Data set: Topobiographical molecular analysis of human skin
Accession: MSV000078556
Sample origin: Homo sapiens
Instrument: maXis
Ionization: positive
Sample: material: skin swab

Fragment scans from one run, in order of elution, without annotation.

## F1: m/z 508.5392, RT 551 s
INTENSE at m/z 90.983 / 92.990 / 99.993 / 138.961 / 164.959 / 256.055 / 266.937 / 269.028 / 284.071 / 462.997 / 465.018 / 505.971 / 506.156 / 506.990.

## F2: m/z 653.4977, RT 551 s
INTENSE at m/z 336.833 / 360.947.
MODERATE at m/z 118.990 / 305.001 / 312.946 / 337.836 / 342.951 / 361.951 / 378.939 / 633.000 / 650.026 / 650.962 / 651.002 / 651.995.

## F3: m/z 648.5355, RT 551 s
INTENSE at m/z 336.835.
MODERATE at m/z 116.996 / 148.940 / 174.990 / 232.986 / 323.033 / 324.034 / 337.831 / 360.948 / 378.940 / 388.918 / 644.948 / 645.961 / 646.951.

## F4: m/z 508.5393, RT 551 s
INTENSE at m/z 91.983 / 126.972 / 132.980 / 160.961 / 178.960 / 256.055 / 257.063 / 260.895 / 266.948 / 284.056 / 364.834 / 440.047 / 506.995 / 507.031.

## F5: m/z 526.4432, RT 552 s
INTENSE at m/z 210.962.
MODERATE at m/z 112.967 / 150.989 / 156.979 / 174.969 / 192.966 / 193.968 / 194.984 / 211.964 / 253.903 / 364.845 / 509.998 / 523.071 / 523.988.

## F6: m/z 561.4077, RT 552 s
INTENSE at m/z 148.938 / 168.983 / 203.020 / 206.969 / 208.946 / 253.008 / 300.045 / 328.011 / 351.779 / 421.010 / 523.004 / 544.075 / 558.951 / 558.984.

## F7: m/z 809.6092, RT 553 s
INTENSE at m/z 283.032 / 808.035.
MODERATE at m/z 115.019 / 173.015 / 174.990 / 284.039 / 327.024 / 337.835 / 364.838 / 570.942 / 806.007 / 806.920 / 807.960.
FAINT at m/z 255.026.

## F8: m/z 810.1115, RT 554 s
INTENSE at m/z 283.034 / 808.037.
MODERATE at m/z 116.997 / 173.013 / 231.008 / 232.988 / 284.037 / 310.027 / 364.845 / 365.849 / 523.058 / 574.978 / 807.904 / 807.960.

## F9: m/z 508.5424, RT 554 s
INTENSE at m/z 102.014 / 104.984 / 116.998 / 194.971 / 245.033 / 256.055 / 316.036 / 488.040 / 506.979.
MODERATE at m/z 130.976 / 132.980 / 208.955 / 211.037 / 505.978.

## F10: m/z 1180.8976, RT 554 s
INTENSE at m/z 309.030.
MODERATE at m/z 310.033.
FAINT at m/z 92.996 / 142.953 / 200.789 / 291.280 / 328.886 / 336.834 / 402.911 / 407.032 / 408.810 / 590.924 / 642.987 / 1175.834.

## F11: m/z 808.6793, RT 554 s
INTENSE at m/z 173.013 / 283.033 / 284.037.
MODERATE at m/z 186.994 / 213.981 / 231.006 / 232.988 / 310.027 / 364.840 / 804.918 / 805.019 / 806.061 / 806.904 / 806.944.

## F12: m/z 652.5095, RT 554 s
INTENSE at m/z 336.834 / 360.947 / 378.944.
MODERATE at m/z 266.944 / 296.930 / 337.834 / 361.951 / 379.947 / 411.033 / 650.990.
FAINT at m/z 135.009 / 283.037 / 370.942 / 376.922.

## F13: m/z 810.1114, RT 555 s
INTENSE at m/z 173.014 / 283.036 / 808.039.
MODERATE at m/z 115.020 / 116.996 / 260.024 / 284.038 / 364.849 / 428.942 / 777.996 / 805.912 / 806.918 / 807.892 / 807.952.

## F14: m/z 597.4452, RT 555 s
INTENSE at m/z 411.032.
MODERATE at m/z 106.967 / 106.998 / 109.979 / 180.941 / 226.942 / 292.943 / 314.896 / 412.031 / 423.021 / 564.990 / 593.962 / 594.008 / 594.951.

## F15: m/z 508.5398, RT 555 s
INTENSE at m/z 99.995 / 128.953 / 160.853 / 180.977 / 203.986 / 208.946 / 210.965 / 227.946 / 256.057 / 264.957 / 284.063 / 336.832 / 490.018 / 507.001.

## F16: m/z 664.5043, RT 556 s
INTENSE at m/z 660.947 / 662.957.
MODERATE at m/z 115.020 / 116.995 / 173.012 / 174.990 / 232.988 / 336.831 / 364.844 / 655.464 / 658.442 / 661.635 / 661.929 / 661.966.

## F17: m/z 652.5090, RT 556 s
INTENSE at m/z 336.833.
MODERATE at m/z 208.949 / 296.930 / 312.944 / 337.838 / 360.944 / 361.952 / 378.938 / 411.031.
FAINT at m/z 107.000 / 134.977 / 156.973 / 209.950 / 222.952.

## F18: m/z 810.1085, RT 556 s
INTENSE at m/z 283.034 / 808.039.
MODERATE at m/z 115.017 / 116.997 / 166.973 / 173.013 / 174.990 / 284.036 / 364.842 / 365.849 / 370.940 / 800.949 / 806.920 / 807.016.

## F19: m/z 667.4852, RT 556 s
INTENSE at m/z 663.975 / 664.475 / 664.976.
MODERATE at m/z 115.017 / 116.999 / 173.014 / 364.841 / 655.472 / 655.967 / 656.478 / 665.482 / 665.979.
FAINT at m/z 366.953 / 411.035.

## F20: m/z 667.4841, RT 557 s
INTENSE at m/z 663.979 / 664.478.
MODERATE at m/z 173.013 / 655.965 / 656.477 / 664.981 / 665.478.
FAINT at m/z 107.002 / 116.995 / 309.030 / 336.964 / 364.846 / 655.462 / 665.961.

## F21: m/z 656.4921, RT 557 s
INTENSE at m/z 400.906 / 411.032.
MODERATE at m/z 116.998 / 173.014 / 209.956 / 231.010 / 283.036 / 360.940 / 379.950 / 401.911 / 412.034 / 653.003 / 653.993 / 654.974.

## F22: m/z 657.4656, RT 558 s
INTENSE at m/z 173.016 / 400.907 / 654.976.
MODERATE at m/z 101.014 / 184.989 / 231.010 / 232.990 / 242.970 / 379.956 / 401.911 / 411.036 / 428.930 / 622.981 / 655.465.

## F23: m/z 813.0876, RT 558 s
INTENSE at m/z 808.966 / 809.470 / 809.969 / 811.445.
MODERATE at m/z 115.019 / 173.014 / 283.036 / 284.042 / 336.832 / 498.938 / 810.468 / 810.961.
FAINT at m/z 116.994 / 364.842.

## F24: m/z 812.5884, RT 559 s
INTENSE at m/z 808.962 / 809.463 / 809.966.
MODERATE at m/z 115.019 / 173.013 / 283.034 / 284.036 / 336.832 / 498.939 / 808.041 / 809.039 / 810.472 / 810.953.
FAINT at m/z 116.994.

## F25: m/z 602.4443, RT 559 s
INTENSE at m/z 364.841.
MODERATE at m/z 260.898 / 316.915 / 317.916 / 365.842 / 366.850 / 411.026 / 412.041 / 568.003 / 588.054.
FAINT at m/z 124.963 / 344.913 / 567.004 / 567.060.

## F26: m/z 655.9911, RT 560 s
INTENSE at m/z 231.006 / 309.028 / 378.943 / 400.907 / 411.028 / 651.989 / 652.994 / 654.000.
MODERATE at m/z 115.016 / 152.965 / 173.015 / 278.939 / 296.930 / 412.033.

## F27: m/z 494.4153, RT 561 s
INTENSE at m/z 192.967.
MODERATE at m/z 98.963 / 104.985 / 118.992 / 132.993 / 174.971 / 193.969.
FAINT at m/z 141.962 / 162.943 / 175.975 / 194.968 / 297.039 / 298.041 / 449.038.

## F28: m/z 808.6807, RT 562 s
INTENSE at m/z 173.013 / 283.034.
MODERATE at m/z 116.995 / 174.991 / 231.009 / 232.985 / 270.000 / 284.037 / 289.005 / 356.993 / 404.995 / 800.953.
FAINT at m/z 115.020 / 803.429.

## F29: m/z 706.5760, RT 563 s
INTENSE at m/z 364.842.
MODERATE at m/z 365.845.
FAINT at m/z 116.999 / 162.943 / 174.990 / 309.025 / 323.034 / 366.850 / 642.908 / 689.991 / 703.961 / 704.058 / 704.918 / 704.958.

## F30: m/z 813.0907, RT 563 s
INTENSE at m/z 808.964 / 809.468 / 809.965 / 811.442.
MODERATE at m/z 173.013 / 283.035 / 364.840 / 809.036 / 810.469 / 810.969.
FAINT at m/z 115.019 / 116.995 / 284.037 / 808.039.
